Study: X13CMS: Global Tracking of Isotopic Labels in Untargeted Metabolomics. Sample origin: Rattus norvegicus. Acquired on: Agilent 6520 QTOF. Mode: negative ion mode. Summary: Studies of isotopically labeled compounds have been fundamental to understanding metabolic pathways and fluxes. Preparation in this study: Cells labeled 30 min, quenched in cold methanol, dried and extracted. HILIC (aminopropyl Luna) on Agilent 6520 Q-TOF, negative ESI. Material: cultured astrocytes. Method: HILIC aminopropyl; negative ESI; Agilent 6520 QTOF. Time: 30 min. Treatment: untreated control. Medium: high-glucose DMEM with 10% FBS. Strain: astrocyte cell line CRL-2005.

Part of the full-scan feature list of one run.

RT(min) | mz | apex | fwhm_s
19.00 | 330.121 | 1.4e4 | 15
19.01 | 118.050 | 2.8e5 | 40
19.01 | 176.009 | 8.2e4 | 56
19.04 | 215.038 | 1.5e4 | 21
19.06 | 221.051 | 3.7e4 | 174
19.06 | 131.984 | 2.1e4 | 64
19.17 | 309.066 | 1.6e4 | 87
19.82 | 285.022 | 1.6e4 | 79
19.89 | 227.063 | 5.2e4 | 91
19.92 | 205.016 | 5.2e4 | 74
19.92 | 183.035 | 3.2e4 | 71
19.92 | 127.050 | 2.7e4 | 66
19.92 | 606.896 | 1.3e4 | 42
19.92 | 720.816 | 1.3e4 | 51
19.95 | 371.069 | 1.9e4 | 39
19.95 | 486.985 | 1.6e4 | 37
19.95 | 722.812 | 1.2e4 | 49
19.96 | 203.019 | 1.7e5 | 74
19.96 | 181.037 | 9.6e4 | 69
19.96 | 260.978 | 6.0e4 | 62
19.96 | 313.111 | 2.5e4 | 68
19.96 | 429.027 | 2.1e4 | 38
19.96 | 664.854 | 1.3e4 | 42
19.96 | 602.901 | 1.3e4 | 40
19.98 | 145.061 | 1.1e6 | 65
19.98 | 262.975 | 3.8e4 | 59
19.98 | 546.941 | 2.2e4 | 40
19.98 | 378.891 | 2.1e4 | 66
19.98 | 544.943 | 1.7e4 | 39
19.98 | 376.894 | 1.6e4 | 65
20.00 | 318.936 | 3.6e4 | 62
20.00 | 322.930 | 1.3e4 | 59
20.01 | 604.899 | 2.0e4 | 40
20.01 | 488.982 | 1.5e4 | 40
20.01 | 780.771 | 1.3e4 | 46
20.04 | 662.857 | 1.6e4 | 40
20.07 | 320.933 | 3.5e4 | 62
20.11 | 438.846 | 1.5e4 | 70
20.12 | 436.849 | 2.3e4 | 69
20.15 | 434.852 | 1.5e4 | 68
20.18 | 554.763 | 1.8e4 | 73
20.20 | 670.679 | 1.4e4 | 74
20.21 | 494.807 | 2.3e4 | 70
20.21 | 496.805 | 1.8e4 | 70
20.21 | 612.721 | 1.4e4 | 73
20.23 | 552.766 | 1.7e4 | 72
20.25 | 178.049 | 1.5e4 | 90
20.26 | 215.031 | 1.4e4 | 156
20.29 | 904.510 | 1.5e4 | 39
20.29 | 902.517 | 1.3e4 | 37
20.31 | 728.639 | 1.3e4 | 77
20.59 | 34.970 | 2.2e4 | 329
20.73 | 794.419 | 2.0e4 | 81
20.81 | 564.582 | 1.4e4 | 84
20.84 | 620.543 | 1.2e4 | 74
20.86 | 796.415 | 1.8e4 | 83
20.92 | 560.588 | 2.8e4 | 84
20.93 | 792.425 | 1.5e4 | 83
20.96 | 324.761 | 1.4e4 | 89
21.11 | 161.993 | 2.8e4 | 62
21.11 | 140.011 | 1.3e4 | 62
21.22 | 104.035 | 2.1e5 | 66
21.25 | 500.632 | 2.4e4 | 84
21.26 | 502.629 | 3.3e4 | 84
21.28 | 558.591 | 1.8e4 | 85
21.29 | 268.799 | 8.9e4 | 96
21.31 | 270.796 | 5.6e4 | 97
21.32 | 562.585 | 2.4e4 | 86
21.36 | 212.838 | 1.3e4 | 100
21.37 | 272.793 | 1.8e4 | 96
21.40 | 266.802 | 5.4e4 | 98
21.40 | 210.841 | 2.7e4 | 99
21.40 | 504.626 | 2.4e4 | 85
21.42 | 444.671 | 2.7e4 | 84
21.43 | 208.844 | 2.1e4 | 100
21.45 | 326.758 | 2.8e4 | 87
21.45 | 386.713 | 1.8e4 | 83
21.47 | 154.880 | 1.4e4 | 104
21.50 | 152.883 | 4.0e4 | 104
21.50 | 442.674 | 2.4e4 | 83
21.50 | 384.716 | 1.9e4 | 83
21.51 | 328.755 | 2.4e4 | 85
21.53 | 150.886 | 4.1e4 | 104
21.53 | 446.668 | 1.8e4 | 82
21.59 | 96.922 | 4.1e4 | 180
21.67 | 94.925 | 2.5e5 | 181
21.70 | 92.928 | 3.9e5 | 181
21.89 | 286.770 | 1.9e4 | 59
21.92 | 284.773 | 2.7e4 | 60
21.93 | 282.776 | 1.6e4 | 56
22.23 | 302.744 | 1.5e4 | 76
22.25 | 154.061 | 1.3e5 | 88
22.36 | 300.747 | 2.0e4 | 77
22.37 | 132.012 | 2.0e4 | 33
22.53 | 168.856 | 1.2e4 | 79
22.75 | 298.158 | 1.6e4 | 59
22.80 | 334.135 | 1.2e4 | 60
22.83 | 316.721 | 1.4e4 | 61
22.84 | 110.899 | 8.6e4 | 68
22.90 | 108.901 | 1.2e5 | 67
23.00 | 112.896 | 2.0e4 | 64
23.01 | 247.044 | 2.1e4 | 26
23.01 | 245.056 | 1.5e4 | 20
23.05 | 209.079 | 1.1e5 | 20
23.08 | 293.031 | 3.3e4 | 8
23.11 | 125.000 | 1.8e4 | 8
23.14 | 89.025 | 7.4e6 | 8
23.14 | 92.034 | 2.2e5 | 8
23.14 | 43.020 | 1.1e5 | 8
23.14 | 179.055 | 2.8e4 | 8
23.14 | 87.009 | 1.3e4 | 10
23.15 | 162.956 | 5.8e4 | 10
23.15 | 164.953 | 2.3e4 | 10
23.17 | 146.982 | 1.2e5 | 12
23.17 | 217.011 | 8.6e4 | 8
23.17 | 148.980 | 3.8e4 | 12
23.19 | 221.012 | 8.0e4 | 10
23.19 | 171.026 | 6.3e4 | 10
23.19 | 187.000 | 2.4e4 | 10
23.19 | 103.040 | 1.4e4 | 30
23.19 | 204.047 | 1.4e4 | 13
23.20 | 201.037 | 2.2e5 | 15
23.22 | 172.985 | 2.2e4 | 39
23.25 | 157.008 | 7.2e4 | 38
23.26 | 301.093 | 1.6e4 | 19
23.30 | 59.015 | 1.1e5 | 38
23.30 | 141.016 | 8.2e4 | 25
23.39 | 173.103 | 8.3e4 | 67
23.42 | 127.000 | 8.9e4 | 41
23.47 | 102.956 | 3.6e4 | 57
23.48 | 241.090 | 1.7e4 | 57
23.50 | 142.974 | 3.6e4 | 43
23.50 | 104.953 | 1.3e4 | 59
23.58 | 118.930 | 1.4e4 | 59
23.66 | 257.065 | 1.5e4 | 58
24.08 | 128.959 | 8.2e4 | 50
24.09 | 264.933 | 1.5e4 | 38
24.12 | 112.985 | 1.9e5 | 52
24.14 | 44.999 | 1.6e5 | 65
24.14 | 286.089 | 2.0e4 | 17
24.16 | 218.102 | 1.2e5 | 19
24.31 | 196.021 | 1.3e5 | 26
24.31 | 211.996 | 6.1e4 | 22
24.34 | 185.993 | 1.8e4 | 38
24.37 | 127.000 | 8.1e4 | 80
24.39 | 142.975 | 3.6e4 | 63
24.45 | 446.054 | 1.7e4 | 24
24.48 | 128.035 | 1.1e6 | 34
24.48 | 295.032 | 7.2e4 | 28
24.48 | 240.047 | 1.5e4 | 39
24.50 | 279.058 | 1.2e5 | 28
24.53 | 257.074 | 1.7e4 | 32
24.58 | 226.011 | 4.9e4 | 34
24.62 | 210.037 | 9.9e4 | 37
25.06 | 156.990 | 1.7e5 | 147
25.09 | 320.995 | 1.6e4 | 89
25.14 | 141.016 | 4.4e5 | 363
25.19 | 238.992 | 1.7e4 | 107
25.19 | 158.988 | 1.5e4 | 143
25.20 | 223.019 | 2.7e4 | 187
25.58 | 243.074 | 4.1e4 | 67
25.61 | 213.084 | 2.7e4 | 90
25.64 | 227.100 | 8.9e4 | 75
25.66 | 313.183 | 3.8e4 | 50
25.70 | 145.097 | 3.1e5 | 72
25.70 | 329.157 | 1.8e4 | 43
25.77 | 309.102 | 1.5e4 | 83
25.78 | 225.097 | 1.7e4 | 48
25.88 | 357.168 | 1.6e4 | 113
26.53 | 131.082 | 2.6e4 | 79
27.84 | 135.029 | 7.2e4 | 144
27.88 | 165.039 | 1.3e4 | 196
28.03 | 99.006 | 2.2e4 | 254
28.27 | 217.002 | 2.2e4 | 86
28.39 | 201.024 | 2.2e4 | 92
28.94 | 176.982 | 1.4e4 | 375
29.53 | 313.133 | 1.8e4 | 75
29.57 | 195.049 | 2.6e4 | 129
31.14 | 299.003 | 1.7e4 | 92
31.21 | 217.001 | 1.3e5 | 100
31.21 | 174.991 | 1.8e4 | 134
31.64 | 201.024 | 9.9e4 | 102
31.66 | 172.957 | 1.5e4 | 170
31.69 | 203.021 | 1.7e4 | 101
31.71 | 236.990 | 2.2e4 | 106
33.04 | 132.029 | 3.0e5 | 23
33.04 | 88.040 | 1.5e4 | 23
33.07 | 301.061 | 4.4e4 | 22
33.13 | 315.077 | 1.2e5 | 22
33.15 | 146.045 | 1.6e6 | 23
33.15 | 331.049 | 3.4e4 | 22
33.16 | 102.055 | 6.5e4 | 22
33.16 | 128.034 | 4.4e4 | 22
33.16 | 228.044 | 2.1e4 | 31
33.18 | 337.058 | 2.4e4 | 25
33.37 | 168.026 | 4.1e4 | 39
33.47 | 662.096 | 4.5e4 | 18
33.54 | 160.060 | 1.2e4 | 18
33.72 | 167.020 | 4.7e4 | 23
34.21 | 56.996 | 1.3e4 | 311
